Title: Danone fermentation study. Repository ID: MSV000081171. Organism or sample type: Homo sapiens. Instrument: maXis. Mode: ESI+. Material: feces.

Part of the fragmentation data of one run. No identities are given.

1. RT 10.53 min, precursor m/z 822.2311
87.0421 335
389.2376 92
437.0954 96
572.7043 98
786.5289 103
802.8936 574
803.2158 243
803.5617 264
804.2356 245
804.5558 115
806.5569 147
818.5728 124
818.6140 226
819.2303 157
819.9019 442
820.2258 517
820.5715 475
822.2213 999

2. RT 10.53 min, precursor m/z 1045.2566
87.0435 214
99.0805 334
175.1367 187
447.2855 146
621.4286 243
622.4230 199
679.4626 179
737.5109 563
823.5387 161
853.5863 223
854.5933 185
911.6315 237
969.6638 220
970.6149 167
1024.2098 261
1024.7068 149
1042.7581 146
1045.2502 999

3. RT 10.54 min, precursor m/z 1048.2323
117.0916 25
563.3789 18
621.4112 21
679.4655 17
795.5623 19
853.5832 20
912.6205 15
1024.2037 16
1024.7037 17
1027.7122 13
1044.2257 60
1044.7417 68
1045.2502 161
1045.7506 183
1046.2504 116
1046.5625 13
1046.7052 241
1048.2301 999

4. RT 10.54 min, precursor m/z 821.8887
87.0445 447
145.0889 73
273.1942 68
706.1559 76
787.0356 69
802.8748 243
803.2203 392
803.5460 245
803.8856 159
804.2245 98
806.9031 107
818.1631 73
818.5759 160
818.9068 81
819.5851 132
819.9024 235
820.2411 205
821.8913 999

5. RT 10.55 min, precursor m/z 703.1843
81.0311 560
87.0453 886
117.0910 501
233.1771 634
267.1756 699
273.1873 447
305.8774 512
365.1362 866
389.2508 705
447.2954 999
467.3117 566
496.3304 809
505.3354 696
525.3588 608
554.3713 549
563.3827 518
621.4222 495
679.4615 806

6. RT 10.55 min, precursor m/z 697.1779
87.0459 408
117.0919 495
157.1218 380
175.1346 922
215.1478 610
247.8279 447
248.1711 562
360.2447 322
389.2523 629
438.2849 567
447.2952 999
467.3146 447
525.3571 355
525.8439 322
559.5194 456
642.4462 336
679.4613 610
694.9965 500

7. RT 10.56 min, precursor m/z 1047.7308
87.0429 19
117.0897 19
203.1338 15
389.2813 14
447.2973 17
679.4591 24
737.5103 12
795.5482 18
853.5805 13
854.6039 14
911.6207 21
1024.1938 13
1044.2241 58
1044.7267 61
1045.2461 140
1045.7516 201
1045.9647 13
1047.7296 999

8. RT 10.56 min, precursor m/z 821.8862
203.1248 109
244.1704 57
438.2902 60
534.3453 57
706.4786 67
786.5344 65
795.5497 59
802.8914 316
803.2084 188
803.5522 263
803.8889 139
818.5904 79
818.6465 59
818.8966 65
818.9359 69
819.9051 216
820.2414 295
821.8846 999

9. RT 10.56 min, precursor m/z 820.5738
81.0280 241
87.0418 224
255.1608 203
382.9344 178
475.2958 203
785.5201 199
802.8903 411
803.2244 999
803.5470 364
806.8865 300
816.5633 262
816.6967 444
816.8719 186
817.2173 279
817.6757 190
818.5925 394
818.7206 250
820.5625 673

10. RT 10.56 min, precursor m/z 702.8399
117.0897 606
175.1320 510
233.1752 445
247.8299 999
248.1654 508
331.2112 414
365.1351 528
380.2498 563
389.2532 604
409.2739 458
438.2862 476
447.2923 772
467.8077 408
505.3338 552
621.4160 478
679.4523 615
680.4656 497
699.4699 580

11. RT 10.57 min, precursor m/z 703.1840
87.0446 555
157.1222 493
175.1334 744
186.1267 796
244.1687 570
267.1772 537
273.1884 470
305.8745 497
325.2188 597
365.1365 999
409.2660 560
447.2902 985
496.3311 572
505.3333 464
563.3829 524
621.4212 516
679.4612 620
699.4938 479

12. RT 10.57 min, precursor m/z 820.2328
87.0452 457
145.0867 199
233.1765 195
255.1552 224
371.2426 216
559.5214 267
706.4886 241
802.8959 626
803.2209 999
803.5599 237
816.0646 364
816.5685 339
816.7059 410
817.0602 267
817.4365 330
818.5906 381
818.6617 207
820.2361 665

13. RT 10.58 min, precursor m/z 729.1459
685.4361 999
686.4352 340
687.4466 114
706.1504 650
706.4821 542
706.8166 255
707.1522 109
707.5195 69
707.8347 65
725.1473 198
725.4866 244
725.6183 66
725.8307 109
726.1557 88
726.5163 142
726.5997 89
727.4747 524
727.5790 63

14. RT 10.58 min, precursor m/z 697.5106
81.0312 883
87.0420 999
99.0809 469
117.0890 494
175.1328 651
215.1485 741
267.1757 565
325.2197 504
389.2492 519
409.2650 494
409.7691 737
438.2823 757
439.2896 429
447.2906 550
467.3089 964
467.8211 540
496.3252 752
559.5153 787

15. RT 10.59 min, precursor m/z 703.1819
81.0314 725
99.0810 810
117.0908 860
157.1228 616
175.1343 750
215.1446 730
267.1776 691
273.1874 591
305.8746 999
325.2197 655
365.1352 805
389.2505 702
438.2944 746
447.2930 659
467.3104 721
563.3790 871
679.4590 579
699.4784 737

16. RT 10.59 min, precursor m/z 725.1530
87.0452 212
99.0799 103
561.3694 98
654.8407 89
685.4339 999
686.3937 145
686.4440 315
687.4319 98
705.4649 137
706.1528 375
706.4852 506
706.8196 293
707.4901 160
722.5175 224
722.6338 89
723.1555 96
723.5046 174
725.1498 919

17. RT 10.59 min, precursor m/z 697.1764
87.0437 574
99.0789 482
117.0916 941
175.1339 999
247.8314 609
267.1795 810
286.8590 706
302.2113 471
325.2209 706
380.2492 574
389.2503 999
409.2704 637
438.2835 568
447.2957 562
467.3069 959
694.9648 471
695.4816 528
695.5330 413

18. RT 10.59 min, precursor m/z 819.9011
203.1314 436
206.1316 309
389.2504 266
528.3608 273
802.8928 769
803.2213 369
803.5554 375
806.2248 285
815.5410 599
816.0672 999
816.1670 279
816.5255 472
816.5708 896
816.6927 805
817.0739 466
817.5413 339
817.6141 291
819.8975 587

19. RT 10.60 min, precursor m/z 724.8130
87.0442 162
200.1189 141
316.7079 95
337.1073 123
467.2885 93
551.3377 95
685.4375 999
686.4397 675
705.4570 102
706.1612 565
706.4860 904
706.8271 338
707.4846 93
721.5035 224
721.5852 219
722.5059 199
723.1602 250
724.8187 987

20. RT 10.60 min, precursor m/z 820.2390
87.0442 255
200.1261 223
203.1296 218
495.3290 218
626.4059 282
707.1533 218
721.7195 239
802.8830 298
803.2281 797
803.5498 340
806.5572 239
816.0020 324
816.0581 473
816.5598 505
816.6830 313
817.7026 255
818.5654 287
820.2454 999

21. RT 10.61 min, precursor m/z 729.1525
117.0879 82
648.7512 80
685.4374 958
686.4459 412
705.8018 89
706.1492 999
706.4855 596
706.8287 546
707.1562 322
707.4880 95
725.1484 111
725.4939 488
725.8307 342
726.1550 139
726.5175 88
726.5817 103
727.4811 603
727.6281 88

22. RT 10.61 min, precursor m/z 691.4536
99.0808 428
115.0763 809
117.0927 352
118.0559 362
157.1271 390
175.1348 904
186.1032 381
206.1437 714
233.1804 523
244.1717 676
308.8962 343
427.2980 514
643.4273 343
648.0901 343
679.4656 399
687.4646 390
688.4449 352
689.4527 999

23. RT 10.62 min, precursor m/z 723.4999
87.0450 498
200.1238 342
283.2487 176
333.0991 139
365.1332 149
380.2491 169
397.3844 159
685.2939 146
685.3521 143
685.4330 999
686.4406 737
706.1564 687
706.4813 441
720.4467 133
720.5383 226
720.6036 166
721.5205 335
721.6237 199

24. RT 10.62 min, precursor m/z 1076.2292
87.0430 108
90.9777 54
216.9254 68
233.1738 62
707.4940 62
723.4859 62
747.8464 54
876.4495 87
902.6697 62
908.9111 85
1047.7213 174
1048.2314 288
1048.7144 66
1054.2345 58
1073.2661 170
1073.7611 178
1074.2332 137
1076.2273 999

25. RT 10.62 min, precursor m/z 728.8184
87.0440 112
175.1307 108
335.2193 106
685.4360 940
686.4492 471
706.1566 909
706.4799 748
706.8124 587
707.1549 279
707.4777 198
724.8109 190
725.1500 999
725.4868 879
725.5797 159
725.7252 157
725.8310 905
726.1639 550
726.4977 249

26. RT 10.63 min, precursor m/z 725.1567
81.0303 92
87.0450 182
115.0753 82
117.0886 76
685.4414 593
686.4387 252
706.1498 405
706.4875 384
706.8226 105
707.1501 107
721.4772 75
721.6038 59
722.4694 61
722.5000 59
723.1697 211
723.5037 197
723.6076 104
725.1559 999

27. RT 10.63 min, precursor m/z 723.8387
87.0443 293
101.0683 145
283.2639 160
383.1372 189
465.2826 195
467.3111 154
685.4312 999
686.4378 349
687.4583 163
706.1483 491
706.4894 541
706.8188 355
720.6027 207
721.4167 177
721.5179 449
721.6127 254
721.8538 183
723.8466 381

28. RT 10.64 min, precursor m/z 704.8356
99.0803 389
117.0903 239
186.1265 263
273.1887 242
305.8745 298
306.2062 264
325.2196 534
365.1396 872
366.1431 283
380.2488 341
389.2529 208
438.2876 212
447.2944 484
525.3566 259
563.3865 240
621.4197 227
679.4595 327
704.8309 999

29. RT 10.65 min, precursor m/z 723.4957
81.0309 140
87.0444 205
99.0800 163
157.1031 101
175.1327 91
200.1230 171
257.1642 121
258.1569 94
316.2101 164
685.4341 999
686.4355 308
706.1448 176
706.4910 99
720.4952 144
721.4866 209
721.6301 121
721.8467 144
723.5007 200

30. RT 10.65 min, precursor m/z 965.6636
157.1239 824
487.3173 361
725.5002 402
785.8309 350
802.2148 371
834.5907 371
921.6053 515
931.4897 412
961.0872 350
961.1537 659
961.6512 835
961.7568 350
962.1903 402
962.6530 361
962.6911 350
963.1840 474
963.6754 958
963.7260 999

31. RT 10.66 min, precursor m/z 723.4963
87.0435 628
117.0868 130
175.1381 214
229.1484 179
316.2043 146
337.0986 146
397.3810 185
417.2478 135
682.5715 130
685.4340 999
686.4518 194
706.1476 349
706.4872 185
721.5113 551
721.5920 165
721.6398 172
721.8488 181
723.5004 432

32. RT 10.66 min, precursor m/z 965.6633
87.0448 227
184.8847 127
226.9481 130
293.2023 135
337.1077 144
365.1454 92
778.2139 115
798.0588 95
917.9606 101
943.1448 95
943.6526 147
961.6891 446
961.7662 230
962.2077 109
963.1833 394
963.3130 150
963.6682 268
965.6591 999

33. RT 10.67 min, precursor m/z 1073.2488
87.0438 947
287.6859 330
377.2451 278
407.3209 278
626.3873 299
704.2637 319
707.4822 278
721.0448 453
765.4977 360
802.8493 350
803.2273 309
997.7239 309
1052.7225 690
1053.2327 391
1054.3176 319
1069.7092 505
1070.7471 309
1073.2404 999

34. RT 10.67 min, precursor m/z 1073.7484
81.0296 105
87.0428 313
99.0821 110
117.0936 114
175.1329 114
203.1280 110
262.1761 88
313.1992 85
338.1201 99
667.0096 81
859.0404 110
988.6745 116
1053.2164 173
1054.2330 105
1070.7759 107
1071.2661 96
1071.7740 175
1073.7467 999

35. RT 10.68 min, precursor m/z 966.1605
87.0466 112
101.0980 103
157.1257 114
191.8476 103
544.3856 114
631.2913 94
706.1965 94
918.7507 100
921.6083 132
935.1817 103
962.1707 114
962.6825 132
962.8051 112
963.1345 132
963.1923 180
963.6869 266
963.9978 94
966.1612 999

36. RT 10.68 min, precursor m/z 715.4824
81.0309 311
87.0445 557
117.0931 572
203.1300 391
234.1792 275
235.1587 275
389.2488 311
438.3065 246
496.8296 318
503.3192 355
641.4359 355
709.5256 282
712.1374 412
712.3811 398
712.4805 810
712.5660 304
713.9725 253
715.4783 999

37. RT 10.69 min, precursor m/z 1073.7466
87.0437 313
200.1266 82
341.1906 99
427.2496 105
534.3552 94
591.3824 92
823.5283 135
823.5918 99
881.5966 89
893.3366 110
1053.2413 117
1053.7229 112
1056.7164 143
1070.0073 97
1070.7719 130
1071.2831 135
1071.7676 102
1073.7599 999

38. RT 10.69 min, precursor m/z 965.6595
251.1632 100
351.0511 157
724.8264 103
923.6055 121
939.9686 100
942.6634 173
943.6006 124
943.6578 179
961.1500 188
961.4084 136
961.6525 318
962.1589 112
962.7570 115
963.1636 203
963.5229 121
963.6740 433
963.8749 103
965.6573 999

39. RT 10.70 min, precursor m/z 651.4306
182.9286 21
215.1688 22
337.1039 999
338.1091 228
339.1084 31
588.5340 20
635.6542 25
647.0496 20
647.4180 24
648.1050 49
648.3766 26
648.4371 142
649.1224 21
649.4438 36
649.5603 25
651.4372 145

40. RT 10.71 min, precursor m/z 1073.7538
81.0300 133
87.0441 629
203.1254 222
261.1679 159
265.2572 178
661.4653 141
739.4971 122
981.2112 181
988.6735 137
989.1494 166
1047.7560 222
1053.2314 470
1053.7314 141
1069.7291 204
1070.7584 170
1071.7429 170
1072.2419 144
1073.7411 999

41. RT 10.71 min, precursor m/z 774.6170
355.2617 86
426.3801 103
500.2924 103
531.6422 74
602.9029 72
703.0149 76
704.6503 89
706.6355 999
707.6345 434
725.1543 135
725.4954 82
730.0142 74
754.8489 103
771.5316 266
771.6109 89
772.0262 141
772.7722 131
773.0077 86

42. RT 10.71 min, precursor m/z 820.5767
87.0421 238
319.2240 175
345.7306 275
360.2662 193
365.1377 186
713.4811 182
802.8782 182
803.2198 999
803.5507 193
816.5625 238
817.2206 197
817.6269 230
817.6975 219
818.0256 186
818.5811 334
818.7089 178
818.9073 286
820.5875 821

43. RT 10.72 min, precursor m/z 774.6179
117.0973 50
175.0204 43
218.0967 44
349.1881 44
575.4960 43
612.4245 46
704.5990 43
706.1577 53
706.6317 999
707.6314 246
708.6409 118
770.6321 84
771.0061 81
771.3234 49
771.4960 43
771.6079 134
772.6278 70
772.7681 66

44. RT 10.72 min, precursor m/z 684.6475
101.0985 248
206.7556 270
252.2801 383
282.2827 646
295.8596 255
315.1986 255
337.0975 360
338.1039 451
343.2206 315
365.1422 330
367.1495 458
440.4925 278
552.3243 278
623.5503 270
666.6365 511
667.6492 368
681.5312 526
684.6434 999

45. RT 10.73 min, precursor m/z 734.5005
87.0248 383
99.0777 383
226.9585 453
325.2191 476
335.1927 441
335.2165 767
483.3732 395
622.7682 465
631.3992 546
691.0192 488
698.4212 383
719.5045 558
730.1182 592
730.5303 546
731.5011 767
731.5793 999
732.0397 708
732.5997 650

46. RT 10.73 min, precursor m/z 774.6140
90.9766 41
217.1770 45
431.3963 44
452.0693 44
464.5477 41
706.5726 142
706.6295 999
707.5491 62
707.6359 515
708.6357 151
729.6025 48
736.9952 42
770.6109 56
771.6226 126
772.5076 61
772.6302 46
773.0441 83
774.6094 65

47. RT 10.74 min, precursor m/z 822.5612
99.0817 81
203.1277 99
362.9325 60
409.2669 60
438.2760 56
525.3499 70
802.8795 107
803.2112 138
803.5502 124
803.8896 91
806.5591 65
818.9215 65
819.6072 64
819.8885 128
820.2332 218
820.5721 243
820.8989 250
822.5654 999

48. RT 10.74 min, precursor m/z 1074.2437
87.0438 309
117.0893 214
203.1254 315
226.9494 273
287.1869 238
707.4465 315
824.1911 214
826.5562 226
849.7153 232
960.8283 220
1052.7167 517
1053.2360 874
1053.7155 232
1054.2297 232
1070.7841 280
1071.4718 226
1071.8010 226
1074.2504 999

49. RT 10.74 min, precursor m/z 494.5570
85.0952 348
158.9644 288
177.0884 363
191.0701 379
226.9521 257
242.2845 484
249.0073 454
270.3250 348
272.9538 242
279.2734 515
290.9369 257
326.8689 999
426.9275 333
427.2496 288
441.0307 681
447.2384 348
492.5028 575
492.5511 636

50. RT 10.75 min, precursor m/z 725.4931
81.0306 29
87.0421 66
99.0803 64
101.0977 29
117.0911 44
175.1325 41
200.1194 24
203.1276 24
229.1442 24
233.1801 24
679.4703 40
685.4398 92
686.4404 42
721.8162 25
723.1718 127
723.4948 152
723.8399 142
725.4935 999

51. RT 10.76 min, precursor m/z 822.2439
87.0442 526
101.0684 202
229.1423 198
233.1795 187
447.2901 191
496.3559 234
583.0812 202
795.5448 198
796.5551 187
802.8774 202
803.2300 267
803.8962 198
818.7008 213
819.4977 198
819.6936 335
819.9061 350
820.2277 670
820.5668 999

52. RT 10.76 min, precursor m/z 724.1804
81.0327 375
87.0421 832
117.0904 342
175.1311 290
286.8604 327
305.8703 464
306.2095 286
389.2513 301
429.2799 327
438.2888 457
505.3497 290
563.3769 316
621.4318 275
685.4385 999
686.4484 435
721.5127 523
721.8452 345
724.1772 687

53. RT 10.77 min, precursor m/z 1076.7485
81.0311 47
87.0445 42
200.1244 23
203.1270 30
226.9542 39
505.3392 33
796.5397 23
853.6053 24
1047.1881 24
1052.7035 31
1053.2428 39
1053.7382 26
1054.2180 23
1073.2561 106
1073.7524 138
1074.2389 80
1074.7814 65
1076.7344 999

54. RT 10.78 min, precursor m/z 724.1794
87.0437 637
101.0958 258
115.0770 327
117.0907 301
215.1494 359
244.1682 261
247.8318 537
380.2525 388
389.2484 261
447.3065 301
467.3164 321
563.3763 393
621.4224 293
685.4349 712
686.4408 500
721.5150 293
722.5175 267
724.1767 999

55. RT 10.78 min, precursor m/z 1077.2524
87.0437 91
101.0961 34
115.0741 26
117.0892 46
275.0872 25
563.3983 25
679.4736 25
1047.7157 33
1052.7261 27
1053.2207 73
1053.7344 31
1073.2439 93
1073.7509 90
1074.2528 110
1074.7697 68
1075.2550 79
1075.7235 535
1077.2473 999

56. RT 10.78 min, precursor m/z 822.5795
87.0500 218
117.0905 161
233.1757 198
438.7769 188
554.3668 158
572.4026 178
737.4914 208
803.2230 225
803.5476 268
806.5629 191
818.7061 211
819.5867 245
819.6537 161
819.8912 312
820.2355 734
820.5750 999
820.9083 852
821.0601 298

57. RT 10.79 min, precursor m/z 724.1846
81.0298 300
87.0445 358
117.0918 442
244.1634 334
247.8305 344
273.1860 375
383.9366 378
389.2547 307
447.3003 310
467.3077 304
496.3300 584
505.3366 324
612.4089 294
621.4142 294
685.4373 999
690.4656 300
722.6305 324
724.1816 547

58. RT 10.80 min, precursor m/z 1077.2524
87.0436 58
99.0796 25
217.1807 24
389.2475 30
447.2846 27
621.4188 32
1046.7169 22
1052.7306 39
1053.7341 24
1073.2487 40
1073.7362 52
1074.2565 187
1074.5199 34
1074.7634 108
1075.2355 30
1075.2894 50
1075.7260 507
1077.2490 999

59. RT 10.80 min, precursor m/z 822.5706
117.0919 63
313.1988 77
365.1346 48
389.2469 53
500.5752 45
726.1549 50
795.5560 44
796.5164 46
802.8997 57
819.3906 78
819.6888 54
819.8990 79
820.2211 137
820.2806 64
820.5818 308
820.7432 63
820.9130 214
822.5675 999

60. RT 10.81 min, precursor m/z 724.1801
87.0466 287
101.0969 243
117.0899 708
157.1212 295
175.1371 303
215.1462 491
247.8322 392
273.1845 344
389.2501 325
467.3019 289
496.3350 285
554.3770 261
679.4634 325
685.4354 710
686.4363 245
718.1597 342
722.5115 307
724.1742 999

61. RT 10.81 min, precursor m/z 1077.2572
87.0449 24
255.1581 24
592.3411 21
679.4529 30
796.5465 23
976.2328 24
1052.7161 35
1054.2261 24
1068.9385 27
1073.2562 47
1073.7577 67
1074.2738 104
1074.7795 79
1074.9478 25
1075.2434 52
1075.2925 43
1075.7286 300
1077.2458 999

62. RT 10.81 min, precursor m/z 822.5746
87.0430 59
331.2174 54
383.2522 54
437.2744 62
467.3064 119
525.3563 114
554.8738 57
583.3905 74
685.4423 56
803.2168 59
819.5699 71
819.6387 75
819.9122 55
820.2427 109
820.5715 201
820.9117 171
821.0473 98
822.5740 999

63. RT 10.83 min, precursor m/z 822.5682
87.0462 91
117.0938 76
452.2923 48
459.1069 45
487.3299 41
496.3628 47
679.4856 45
737.5056 42
802.5604 54
802.8878 65
803.2250 85
812.9150 42
819.5621 55
819.8959 93
820.5802 277
820.9340 105
821.0502 145
822.5663 999

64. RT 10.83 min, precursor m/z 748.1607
307.9592 123
332.7996 120
615.5798 187
725.1404 126
725.4956 999
725.6389 142
725.8239 724
726.1647 367
726.4995 480
744.4935 468
744.5494 142
744.7320 247
744.8364 980
745.1686 300
745.5034 218
745.5693 240
746.5233 168
746.6053 133

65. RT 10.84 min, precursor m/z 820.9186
99.0804 210
115.0772 213
117.0850 213
380.2455 236
380.7487 173
438.2929 186
467.3119 200
496.3376 393
525.8509 173
612.9216 250
750.5550 183
773.5337 176
787.0426 203
795.5411 186
803.2357 180
818.5476 276
819.2752 256
820.9168 999

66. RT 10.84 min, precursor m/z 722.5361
99.0815 611
117.0910 482
175.1319 432
233.1714 421
302.2047 319
305.8747 382
325.2180 443
380.2431 382
438.2850 421
447.2910 828
467.3067 432
496.3351 999
505.3379 476
525.3550 358
563.3793 385
583.3918 396
679.4595 371
685.4304 548

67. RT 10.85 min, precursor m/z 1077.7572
87.0455 40
186.0181 24
203.1236 22
337.1087 20
505.3294 20
725.8226 45
795.5577 20
853.5738 29
911.6447 23
1073.2566 26
1073.7344 65
1074.2745 118
1074.7720 174
1075.0099 20
1075.2700 138
1075.7349 191
1076.2341 328
1077.7538 999

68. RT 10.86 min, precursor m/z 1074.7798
87.0456 251
99.0779 260
273.1859 130
447.2913 130
563.3809 154
662.4274 127
670.8754 115
679.4491 145
680.4724 180
738.5425 130
796.5466 154
853.6030 168
854.5972 112
911.6154 115
1027.7251 198
1042.1323 118
1073.2456 201
1074.7769 999

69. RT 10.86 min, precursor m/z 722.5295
81.0318 464
87.0442 811
99.0805 471
117.0899 602
186.1250 475
233.1739 539
267.1794 482
325.2222 656
380.2450 425
389.2520 772
438.2898 539
447.2987 765
496.8308 436
525.3448 478
583.3961 535
621.4207 535
679.4581 999
685.4342 528

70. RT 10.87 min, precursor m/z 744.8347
87.0419 291
276.8419 122
326.9792 128
362.7408 141
365.1400 179
554.8587 138
619.4087 134
676.6248 134
725.4970 621
725.8361 858
726.1752 605
726.5112 343
732.8905 118
741.5981 147
742.5049 285
742.8600 179
743.1845 445
744.8342 999

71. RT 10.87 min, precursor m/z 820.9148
81.0316 376
87.0449 709
291.2149 504
480.3261 581
505.3222 478
525.3549 478
554.8752 376
563.3813 359
612.3974 564
621.4227 487
725.4954 880
731.8199 410
737.5013 376
795.5435 999
817.0685 376
817.6509 495
818.5745 367
818.7097 521

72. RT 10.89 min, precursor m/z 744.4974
87.0434 78
88.0469 67
261.1691 64
329.2014 82
423.2658 68
676.6458 65
679.4500 65
725.4947 398
725.8268 413
726.1760 121
726.5092 76
740.8661 87
741.4440 78
741.4958 98
741.8855 75
742.5029 395
742.8421 378
744.4985 999

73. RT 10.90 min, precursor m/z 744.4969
87.0442 224
145.0840 72
157.1264 89
261.1700 142
295.8614 97
315.2141 86
349.2086 62
403.2755 80
468.3130 64
725.1998 75
725.4914 539
725.8356 460
726.1736 195
726.4973 139
741.4785 136
742.5161 115
742.8442 388
744.4958 999

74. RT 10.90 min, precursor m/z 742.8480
81.0318 411
87.0431 417
200.1204 417
226.9533 335
267.1771 274
295.8585 315
333.1995 281
670.6190 281
671.6118 356
676.6180 479
725.1497 383
725.4917 459
725.8233 390
728.6925 328
739.4062 294
739.4870 322
740.5406 281
742.8416 999
